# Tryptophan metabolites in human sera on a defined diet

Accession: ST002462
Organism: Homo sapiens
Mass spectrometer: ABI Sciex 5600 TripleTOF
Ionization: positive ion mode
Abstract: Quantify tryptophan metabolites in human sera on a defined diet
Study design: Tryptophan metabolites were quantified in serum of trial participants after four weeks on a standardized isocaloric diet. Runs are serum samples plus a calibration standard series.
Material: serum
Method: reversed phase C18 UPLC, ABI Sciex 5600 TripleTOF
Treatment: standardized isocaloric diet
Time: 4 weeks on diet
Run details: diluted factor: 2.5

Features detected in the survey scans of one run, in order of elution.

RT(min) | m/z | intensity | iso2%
13.88 | 473.410 | 1.0e2 | -
13.92 | 278.279 | 6.2e2 | -
13.92 | 471.350 | 5.3e2 | -
13.92 | 381.271 | 4.4e2 | -
13.92 | 486.025 | 4.0e2 | -
13.92 | 384.306 | 3.4e2 | -
13.92 | 490.905 | 3.3e2 | -
13.92 | 393.338 | 3.1e2 | -
13.92 | 455.017 | 2.4e2 | -
13.92 | 351.328 | 2.1e2 | -
13.92 | 404.329 | 1.8e2 | -
13.92 | 410.812 | 1.7e2 | -
13.92 | 405.381 | 1.5e2 | -
13.92 | 420.807 | 1.3e2 | -
13.92 | 123.109 | 1.3e2 | -
13.92 | 315.212 | 9.0e1 | -
13.92 | 53.847 | 8.0e1 | -
13.95 | 313.310 | 5.3e2 | -
13.95 | 293.241 | 4.4e2 | -
13.95 | 468.887 | 3.0e2 | -
13.95 | 335.288 | 2.1e2 | -
13.95 | 189.168 | 1.5e2 | -
13.95 | 339.383 | 1.1e2 | -
13.95 | 395.375 | 9.2e1 | -
13.99 | 479.881 | 5.8e2 | -
13.99 | 476.901 | 4.2e2 | -
13.99 | 487.325 | 2.7e2 | -
13.99 | 337.272 | 2.5e2 | -
13.99 | 442.327 | 2.4e2 | -
13.99 | 307.297 | 2.1e2 | -
13.99 | 126.972 | 1.2e2 | -
13.99 | 136.074 | 1.1e2 | -
13.99 | 251.228 | 1.0e2 | -
13.99 | 265.208 | 9.6e1 | -
13.99 | 153.142 | 7.8e1 | -
13.99 | 188.074 | 7.8e1 | -
13.99 | 84.051 | 5.2e1 | -
14.03 | 430.303 | 6.1e2 | -
14.03 | 447.329 | 5.2e2 | -
14.03 | 423.322 | 4.2e2 | -
